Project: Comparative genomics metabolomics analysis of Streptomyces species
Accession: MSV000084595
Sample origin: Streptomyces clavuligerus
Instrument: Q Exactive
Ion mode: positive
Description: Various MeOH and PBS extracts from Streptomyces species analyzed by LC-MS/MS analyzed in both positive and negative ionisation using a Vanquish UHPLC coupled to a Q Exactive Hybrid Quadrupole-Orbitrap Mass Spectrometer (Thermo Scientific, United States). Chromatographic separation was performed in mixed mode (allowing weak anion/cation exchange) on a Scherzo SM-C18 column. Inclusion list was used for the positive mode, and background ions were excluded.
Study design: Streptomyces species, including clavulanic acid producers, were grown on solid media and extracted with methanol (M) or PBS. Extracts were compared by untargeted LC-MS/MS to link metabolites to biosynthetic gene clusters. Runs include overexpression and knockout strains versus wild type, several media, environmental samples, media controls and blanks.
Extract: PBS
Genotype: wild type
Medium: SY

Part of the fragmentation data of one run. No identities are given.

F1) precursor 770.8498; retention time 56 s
90.977:971 158.964:691 226.951:999 294.939:51 362.926:250 430.914:121

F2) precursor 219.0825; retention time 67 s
80.948:18 82.945:707 86.994:91 90.977:151 159.051:736 177.061:418 202.057:41 219.083:999

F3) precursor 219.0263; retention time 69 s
80.948:26 82.945:999 86.994:50 90.977:259 159.050:419 177.061:227 202.056:25

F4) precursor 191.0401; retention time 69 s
71.983:5 173.030:251 191.040:999

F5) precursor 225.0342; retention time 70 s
84.081:111 96.922:52 98.919:77 104.993:999 112.037:249 116.993:216 130.086:44 135.003:105 137.069:29 138.053:37 164.930:169 165.013:23 180.075:21 207.024:35 207.075:24 207.122:42

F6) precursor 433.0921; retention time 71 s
70.066:29 90.055:24 104.993:170 119.008:53 147.003:139 165.013:22 175.119:23 177.013:49 189.014:49 203.052:40 207.024:150 225.034:29 267.045:584 305.084:27 347.094:31 365.105:999

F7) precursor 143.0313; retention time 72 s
97.076:999 101.071:117 143.032:25

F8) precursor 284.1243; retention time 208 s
70.066:31 95.061:21 120.081:43 152.057:999 153.041:47 176.082:72 178.098:33 190.098:47 202.098:198 220.108:69 222.087:99 236.103:26 238.119:40 248.103:148 256.130:20 266.114:52 284.124:502

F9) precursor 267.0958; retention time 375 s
70.066:39 84.045:32 84.082:74 86.097:37 110.072:37 112.038:40 120.081:42 121.029:63 134.058:31 138.054:53 163.085:86 167.080:50 175.076:47 177.054:84 180.063:840 191.072:24 203.071:56 205.050:25 205.095:39 207.066:40 219.066:72 221.089:25 225.085:28 231.067:67 239.100:999 249.076:96 250.087:37 267.093:849

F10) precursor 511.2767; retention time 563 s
70.066:999 116.071:275 173.117:25 239.139:28 283.129:363

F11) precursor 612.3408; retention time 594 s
70.066:999 86.097:81 140.068:24 183.149:50 211.144:28 239.139:42 283.129:267 330.202:23 368.211:24 380.182:188 427.255:39 550.323:23 612.347:518

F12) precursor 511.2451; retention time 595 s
70.066:559 116.071:174 211.094:17 239.139:18 267.120:40 283.129:225 323.146:22 368.219:15 511.252:999

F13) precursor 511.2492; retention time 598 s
70.066:501 116.071:144 239.140:15 267.120:22 283.129:173 368.217:13 449.250:17 493.243:11 511.252:999

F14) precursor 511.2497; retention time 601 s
70.066:999 86.097:20 116.071:304 158.081:22 239.139:26 283.129:380 368.218:23 396.213:20 449.251:64 511.252:419

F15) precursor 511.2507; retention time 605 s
70.066:999 71.069:204 86.097:46 97.102:43 116.071:326 117.074:77 125.096:45 126.100:23 189.112:39 240.143:22 267.120:221 268.124:218 283.129:224 284.132:231 323.146:54 324.150:80 494.246:35

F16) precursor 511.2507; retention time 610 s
70.066:999 71.069:195 86.097:40 116.071:310 117.074:79 239.140:21 283.129:221 284.132:269 369.223:33 494.247:27

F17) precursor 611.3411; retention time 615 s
70.066:999 86.097:55 120.081:20 183.150:46 211.144:28 239.139:31 283.129:243 330.203:21 336.193:22 380.183:167 409.242:25 427.254:31 594.331:52

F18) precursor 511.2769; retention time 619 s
70.066:999 116.071:291 239.139:28 283.129:359 467.262:118

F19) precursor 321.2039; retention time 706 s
79.055:38 81.071:78 83.086:37 91.055:31 93.070:56 95.086:64 97.102:35 98.985:32 105.070:82 107.050:32 107.086:51 109.101:49 117.070:33 119.086:60 121.101:46 123.117:34 133.101:46 147.116:40 151.112:38 162.127:38 165.128:34 175.062:31 191.143:30 231.124:90 277.129:45 289.179:57 303.231:52 321.204:999

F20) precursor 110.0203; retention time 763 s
72.938:51 77.999:100 87.005:999 90.948:40 96.010:84

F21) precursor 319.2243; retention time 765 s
81.070:550 83.086:536 86.097:292 91.040:316 91.055:311 95.086:999 107.086:365 109.101:417 117.070:310 120.082:317 121.102:480 159.117:340 175.112:295 231.124:485 243.104:308 277.133:374 303.229:616

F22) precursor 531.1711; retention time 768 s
70.066:34 86.097:29 123.042:82 190.048:80 204.063:196 213.049:103 227.063:162 230.077:33 255.111:112 327.095:154 342.091:167 352.228:67 388.140:574 402.129:56 487.185:67 531.171:999

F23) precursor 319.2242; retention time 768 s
81.071:978 95.050:574 95.086:999 97.102:672 120.081:534 123.082:683 205.156:589 263.160:635 270.268:534 277.132:672

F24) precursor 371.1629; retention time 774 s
71.086:21 89.060:26 91.058:64 95.050:21 95.086:52 109.102:41 121.065:48 123.042:55 124.037:76 151.072:24 153.111:23 181.084:23 209.079:32 227.128:30 228.132:26 259.057:46 343.200:63 371.159:999

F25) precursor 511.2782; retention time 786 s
70.066:999 116.071:320 239.139:26 283.129:434 368.217:26

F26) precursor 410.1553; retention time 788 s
91.055:21 132.003:47 215.068:89 229.051:25 246.071:138 252.061:31 256.095:180 270.071:34 279.084:314 332.072:32 348.155:999 364.149:233 392.144:339 393.164:30 410.155:401

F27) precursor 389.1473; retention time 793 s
89.913:6 109.064:5 138.018:6 145.841:6 215.066:8 216.071:12 224.087:7 225.092:6 242.046:6 248.089:61 249.070:7 249.092:96 257.096:16 264.083:6 265.087:11 292.078:8 293.082:31 310.090:82 311.093:157 326.169:16 327.176:193 343.171:37 347.133:7 353.152:11 371.168:45 389.143:999

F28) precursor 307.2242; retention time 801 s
81.071:23 83.086:15 95.050:19 95.086:28 105.071:14 107.087:23 109.102:13 119.086:15 123.042:15 146.847:13 149.097:15 249.111:37 249.180:16 255.780:15 275.055:17 275.199:14 307.225:999

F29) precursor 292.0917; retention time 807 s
79.055:31 107.087:38 247.144:103 251.087:65 251.125:55 283.713:35 292.092:999

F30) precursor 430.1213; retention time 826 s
80.948:27 95.086:30 131.044:31 136.134:24 155.019:29 161.019:577 171.014:175 219.765:28 251.118:32 292.093:261 311.092:33 311.292:29 332.085:34 341.028:27 362.134:47 364.933:29 372.165:97 386.132:87 389.147:999 389.204:48 404.142:552 407.298:52 430.121:172

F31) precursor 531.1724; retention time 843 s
85.089:45 109.989:50 119.086:151 123.042:256 190.048:161 197.079:86 204.063:300 388.140:999 389.143:78 402.245:57 412.457:63 487.182:194 531.172:985

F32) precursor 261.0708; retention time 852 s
70.066:75 123.081:61 219.064:56 261.071:999

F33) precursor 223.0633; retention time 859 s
83.051:196 83.086:282 93.071:357 95.086:348 109.065:228 109.102:380 121.101:444 123.081:695 123.117:236 147.116:335 165.128:305 223.064:999

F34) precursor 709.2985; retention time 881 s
91.918:71 123.042:64 203.056:151 204.064:181 208.114:72 279.248:61 289.284:56 299.182:64 327.081:82 337.169:147 408.153:75 439.203:130 440.209:72 495.265:100 496.269:155 500.196:75 552.329:106 608.392:191 641.237:433 647.518:84 664.456:144 709.296:999

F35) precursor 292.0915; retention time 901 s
79.912:26 84.938:24 114.933:27 166.074:30 193.874:27 247.144:42 268.979:161 292.092:999

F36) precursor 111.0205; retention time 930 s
78.999:25 79.018:40 87.005:33 88.005:999 97.010:410 100.011:94

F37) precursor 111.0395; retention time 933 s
78.999:24 79.018:22 83.050:160 83.061:35 87.005:62 88.005:999 97.010:499 100.011:84 106.015:22

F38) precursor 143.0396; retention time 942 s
70.013:151 78.998:38 79.019:999 88.024:450 97.008:255 97.029:43 97.077:46 102.013:35 120.024:672 125.024:36
